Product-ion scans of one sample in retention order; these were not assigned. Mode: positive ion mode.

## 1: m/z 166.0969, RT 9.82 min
ProductMz | height
124.0876 | 216
166.0985 | 999

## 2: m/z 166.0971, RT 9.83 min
ProductMz | height
124.0827 | 173
166.0952 | 999

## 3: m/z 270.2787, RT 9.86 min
ProductMz | height
184.9835 | 94
228.8546 | 123
270.2811 | 999

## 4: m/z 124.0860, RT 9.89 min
ProductMz | height
123.0888 | 169
123.9671 | 20
124.0388 | 17
124.0866 | 999

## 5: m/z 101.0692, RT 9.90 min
ProductMz | height
100.1105 | 110
101.0688 | 999

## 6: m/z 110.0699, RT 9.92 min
ProductMz | height
109.1517 | 104
109.2506 | 54
109.4102 | 44
110.0694 | 999

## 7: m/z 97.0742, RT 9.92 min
ProductMz | height
97.0509 | 45
97.0753 | 999

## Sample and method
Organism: Staphylococcus aureus
Acquired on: maXis
Preparation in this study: Extraction with 50/50 ethyl acetate/methanol, cleanup on Oasis HLB SPE cartridges (30 mg), LC-MS/MS on a maXis instrument.
Extract: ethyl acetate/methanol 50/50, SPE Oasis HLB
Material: bacterial isolate extract
Clinical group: atopic dermatitis
Study: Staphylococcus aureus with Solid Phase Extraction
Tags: metabolomics, LC-MS
